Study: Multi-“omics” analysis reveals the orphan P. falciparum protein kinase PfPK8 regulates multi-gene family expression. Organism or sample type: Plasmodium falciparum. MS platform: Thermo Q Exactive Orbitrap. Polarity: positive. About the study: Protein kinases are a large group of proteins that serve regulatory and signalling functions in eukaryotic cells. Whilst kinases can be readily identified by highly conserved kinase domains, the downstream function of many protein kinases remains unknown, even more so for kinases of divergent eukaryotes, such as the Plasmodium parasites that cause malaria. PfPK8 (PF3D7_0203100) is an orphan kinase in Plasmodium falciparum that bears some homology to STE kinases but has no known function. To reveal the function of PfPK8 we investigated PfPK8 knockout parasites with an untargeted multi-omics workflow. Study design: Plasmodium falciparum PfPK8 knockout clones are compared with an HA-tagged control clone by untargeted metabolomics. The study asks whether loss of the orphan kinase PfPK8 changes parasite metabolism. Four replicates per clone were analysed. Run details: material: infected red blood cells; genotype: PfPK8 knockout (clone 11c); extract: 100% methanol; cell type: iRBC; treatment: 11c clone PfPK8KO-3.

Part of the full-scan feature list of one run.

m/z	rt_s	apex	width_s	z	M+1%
546.241	971	1.5e5	10	-	-
439.143	971	1.4e5	28	-	-
100.112	972	2.2e5	6	-	-
460.166	972	1.6e5	15	-	-
248.149	972	1.2e5	98	-	-
487.109	973	1.2e5	11	-	-
116.011	973	1.1e5	15	-	-
275.172	973	1.1e5	10	-	-
142.590	974	2.7e5	25	-	-
285.175	974	2.4e5	22	-	-
185.116	974	1.9e5	33	-	-
290.146	976	1.9e5	10	-	-
480.261	976	1.1e5	10	-	-
411.113	977	2.8e5	13	-	-
213.048	977	2.3e5	11	-	-
367.110	977	1.4e5	7	-	-
509.090	977	1.2e5	12	-	-
284.122	978	2.6e5	11	-	-
340.192	978	1.2e5	38	-	-
442.147	979	3.1e5	12	-	-
376.182	979	2.5e5	13	-	-
199.033	980	7.2e5	11	-	-
215.006	980	3.1e5	9	-	-
159.040	980	2.1e5	11	-	-
375.076	981	1.3e5	6	-	-
222.109	981	1.3e5	11	-	-
348.757	981	1.2e5	25	-	-
327.080	982	1.2e5	11	-	-
305.098	983	4.0e5	14	1	16
487.149	983	1.1e5	8	-	-
340.225	984	2.6e5	10	-	-
152.056	984	2.2e5	13	-	-
289.162	984	1.5e5	14	-	-
351.250	984	1.5e5	7	-	-
402.021	984	1.3e5	10	-	-
302.565	984	1.3e5	16	-	-
806.315	984	1.1e5	13	-	-
136.062	984	1.1e5	14	-	-
265.180	985	1.6e5	77	-	-
727.122	985	1.5e5	9	-	-
386.047	986	6.3e5	11	1	12
261.156	986	3.6e5	13	-	-
298.096	986	2.9e5	17	1	18
320.109	986	1.2e5	13	-	-
462.042	986	1.2e5	8	-	-
443.134	987	1.2e5	12	-	-
321.058	987	1.1e5	10	-	-
250.094	988	2.3e5	16	-	-
692.273	988	1.4e5	13	-	-
441.110	989	3.3e5	12	1	15
303.048	989	1.8e5	22	-	-
864.037	989	1.1e5	10	-	-
358.233	990	1.4e5	116	-	-
115.075	990	1.1e5	107	-	-
842.058	990	1.1e5	8	-	-
372.545	991	8.7e5	13	2	27
285.145	991	4.4e5	11	1	7
214.091	991	3.8e5	271	-	-
100.112	991	2.6e5	15	-	-
766.064	991	1.6e5	12	-	-
341.219	991	1.5e5	8	-	-
288.129	991	1.4e5	13	-	-
200.076	991	1.4e5	13	-	-
212.074	991	1.1e5	9	-	-
585.244	992	2.2e5	11	-	-
293.084	992	2.1e5	10	-	-
138.055	992	1.3e5	10	-	-
261.037	993	3.5e5	15	-	-
283.019	994	5.4e5	12	-	-
298.993	994	1.5e5	7	-	-
269.194	994	1.2e5	17	-	-
127.039	994	1.2e5	10	-	-
234.145	995	9.9e5	14	1	11
278.063	995	4.9e5	13	-	-
171.113	995	4.9e5	142	-	-
291.130	995	4.1e5	11	-	-
325.160	995	4.0e5	12	1	19
376.161	995	3.3e5	12	-	-
340.225	995	3.1e5	14	-	-
302.899	995	1.2e5	12	-	-
396.139	997	3.0e5	11	-	-
187.000	997	2.7e5	13	-	-
225.016	997	2.1e5	14	-	-
304.161	998	7.2e5	13	1	17
441.343	998	1.8e5	236	-	-
404.025	998	1.4e5	13	-	-
360.140	999	1.9e5	14	-	-
412.304	999	1.3e5	12	-	-
243.026	1000	4.7e5	14	-	-
260.053	1000	3.6e5	10	-	-
100.112	1000	2.6e5	22	-	-
130.966	1000	2.3e5	14	-	-
377.166	1000	2.2e5	13	-	-
265.009	1000	1.9e5	11	-	-
120.966	1000	1.8e5	6	-	-
334.259	1000	1.2e5	23	-	-
340.215	1002	4.7e5	6	-	-
232.154	1002	1.4e5	259	-	-
318.204	1002	1.3e5	8	-	-
226.116	1002	1.3e5	15	-	-
